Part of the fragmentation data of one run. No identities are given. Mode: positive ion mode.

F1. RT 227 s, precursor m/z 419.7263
  230.113 = 100
  337.221 = 49
  173.128 = 49
  155.081 = 43
  217.133 = 42
  183.152 = 37
  240.170 = 34
  199.184 = 30
  201.121 = 25
  342.198 = 24

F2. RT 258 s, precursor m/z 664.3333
  245.127 = 100
  277.155 = 60
  217.131 = 52
  360.196 = 39
  278.160 = 35
  361.190 = 33
  305.147 = 31
  326.213 = 28
  263.140 = 27
  523.322 = 27

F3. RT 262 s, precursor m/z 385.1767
  385.177 = 100
  255.112 = 27
  367.170 = 26
  256.111 = 25
  120.081 = 24
  255.088 = 24
  256.066 = 23
  301.119 = 19
  218.945 = 19
  116.067 = 18

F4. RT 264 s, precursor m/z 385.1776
  385.176 = 100
  120.083 = 26
  255.117 = 25
  255.068 = 16
  283.107 = 16
  121.069 = 14
  195.186 = 13
  367.163 = 13
  185.127 = 12
  95.083 = 12

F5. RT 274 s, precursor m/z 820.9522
  360.191 = 100
  361.193 = 43
  707.889 = 32
  228.135 = 18
  200.139 = 14
  707.392 = 14
  708.387 = 13
  263.135 = 10
  535.317 = 9
  459.261 = 9

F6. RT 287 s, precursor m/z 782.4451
  473.277 = 100
  474.278 = 24
  314.188 = 14
  342.181 = 10
  360.190 = 9
  376.225 = 9
  572.351 = 8
  344.179 = 7
  455.268 = 7
  651.359 = 7

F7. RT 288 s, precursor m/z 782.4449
  473.276 = 100
  376.226 = 21
  474.277 = 20
  475.281 = 17
  342.175 = 14
  473.330 = 13
  279.167 = 13
  137.083 = 12
  484.204 = 12
  314.191 = 12

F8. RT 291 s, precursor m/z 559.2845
  559.284 = 100
  502.742 = 66
  503.244 = 52
  229.156 = 18
  396.699 = 17
  429.206 = 15
  503.735 = 15
  453.238 = 15
  120.083 = 14
  508.269 = 12

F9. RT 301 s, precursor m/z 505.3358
  505.333 = 100
  164.988 = 16
  358.188 = 14
  376.220 = 13
  214.974 = 13
  298.134 = 13
  177.088 = 13
  414.058 = 12
  324.161 = 12
  273.039 = 12

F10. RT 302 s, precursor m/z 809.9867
  473.275 = 100
  474.281 = 44
  292.749 = 15
  752.418 = 14
  315.046 = 13
  377.907 = 13
  203.100 = 12
  175.033 = 12
  665.940 = 12
  733.438 = 11

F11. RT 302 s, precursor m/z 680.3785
  201.124 = 100
  229.116 = 50
  333.197 = 29
  429.237 = 25
  205.092 = 20
  129.102 = 19
  102.065 = 18
  232.127 = 17
  342.203 = 17
  583.616 = 17

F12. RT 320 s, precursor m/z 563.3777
  563.375 = 100
  118.091 = 15
  226.085 = 15
  325.031 = 13
  345.906 = 13
  561.413 = 13
  416.095 = 12
  169.022 = 12
  375.230 = 12
  158.909 = 11

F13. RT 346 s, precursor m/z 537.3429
  280.166 = 100
  281.168 = 29
  80.954 = 10
  278.963 = 10
  278.185 = 9
  413.968 = 9
  232.181 = 9
  247.955 = 9
  279.182 = 9
  372.909 = 8

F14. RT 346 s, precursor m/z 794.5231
  280.167 = 100
  281.169 = 22
  298.174 = 13
  278.148 = 7
  537.343 = 6
  538.351 = 4
  414.758 = 3
  313.178 = 3
  195.072 = 3
  169.028 = 2

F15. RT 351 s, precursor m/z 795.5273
  280.167 = 100
  281.170 = 17
  538.339 = 14
  134.999 = 14
  537.341 = 13
  469.660 = 12
  282.169 = 12
  646.062 = 12
  451.010 = 11
  417.031 = 10

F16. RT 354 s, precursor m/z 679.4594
  679.457 = 100
  155.038 = 19
  342.123 = 17
  421.832 = 16
  422.931 = 16
  375.912 = 15
  116.069 = 14
  496.950 = 14
  304.986 = 14
  390.033 = 14

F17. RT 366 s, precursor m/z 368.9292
  268.264 = 100
  232.969 = 14
  159.059 = 13
  274.891 = 12
  254.049 = 11
  238.985 = 11
  116.069 = 11
  176.068 = 11
  325.999 = 11
  73.932 = 10

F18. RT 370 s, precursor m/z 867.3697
  453.167 = 100
  454.172 = 28
  455.167 = 14
  456.175 = 3
  437.193 = 3
  259.103 = 2
  437.251 = 2

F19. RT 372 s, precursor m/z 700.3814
  286.179 = 100
  287.181 = 25
  437.189 = 16
  438.182 = 16
  484.881 = 15
  507.996 = 12
  439.204 = 11
  288.104 = 11
  443.003 = 11
  206.005 = 10

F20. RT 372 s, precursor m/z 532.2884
  438.196 = 100
  437.190 = 78
  439.198 = 17
  294.291 = 13
  416.050 = 13
  91.060 = 12
  263.121 = 11
  313.016 = 11
  151.008 = 11
  396.751 = 11

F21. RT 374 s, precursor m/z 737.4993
  737.496 = 100
  437.192 = 79
  438.195 = 27
  453.195 = 15
  722.597 = 15
  514.862 = 15
  344.182 = 14
  402.023 = 14
  151.010 = 14
  245.134 = 14

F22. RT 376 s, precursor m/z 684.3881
  270.185 = 100
  272.200 = 68
  273.198 = 17
  183.155 = 10
  185.018 = 9
  546.502 = 8
  511.974 = 8
  237.154 = 8
  244.117 = 8
  270.225 = 8

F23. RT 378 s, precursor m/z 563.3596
  294.181 = 100
  292.170 = 57
  293.170 = 16
  310.180 = 12
  334.005 = 11
  317.347 = 10
  114.014 = 10
  396.957 = 9
  478.403 = 8
  138.966 = 8

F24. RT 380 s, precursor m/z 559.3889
  288.197 = 100
  272.202 = 84
  289.200 = 27
  270.189 = 24
  294.181 = 15
  288.264 = 13
  201.127 = 12
  271.225 = 12
  271.039 = 11
  292.167 = 11

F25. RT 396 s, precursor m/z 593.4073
  308.198 = 100
  309.205 = 25
  306.185 = 25
  298.217 = 18
  296.195 = 12
  308.241 = 12
  529.118 = 10
  220.029 = 10
  507.728 = 10
  230.150 = 10

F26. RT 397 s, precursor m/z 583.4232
  286.217 = 100
  298.217 = 88
  299.220 = 33
  287.216 = 28
  284.206 = 17
  298.255 = 15
  130.999 = 14
  90.959 = 12
  225.210 = 11
  71.056 = 11

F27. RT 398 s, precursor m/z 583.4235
  298.215 = 100
  286.215 = 79
  299.214 = 35
  284.202 = 18
  290.122 = 14
  197.998 = 13
  175.955 = 12
  279.711 = 12
  157.022 = 12
  298.148 = 12

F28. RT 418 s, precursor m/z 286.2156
  286.216 = 100
  159.068 = 59
  186.056 = 42
  175.063 = 41
  172.076 = 39
  173.078 = 20
  184.074 = 19
  188.069 = 18
  147.066 = 17
  187.055 = 17

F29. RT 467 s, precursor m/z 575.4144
  575.410 = 100
  175.041 = 14
  252.029 = 14
  204.061 = 14
  411.743 = 13
  163.055 = 13
  338.156 = 13
  286.934 = 13
  232.887 = 12
  242.155 = 12

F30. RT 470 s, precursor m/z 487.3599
  487.361 = 100
  278.950 = 12
  256.925 = 9
  269.173 = 9
  203.108 = 9
  118.979 = 7
  343.213 = 7
  196.065 = 7
  485.392 = 7
  321.885 = 6

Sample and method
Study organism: Homo sapiens
Mass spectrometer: maXis
Preparation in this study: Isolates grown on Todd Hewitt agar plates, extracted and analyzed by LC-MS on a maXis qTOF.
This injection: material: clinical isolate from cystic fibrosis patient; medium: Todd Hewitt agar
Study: CF Strains Todd Hewitt Agar
Tags: Cystic fibrosis, bacterial isolates
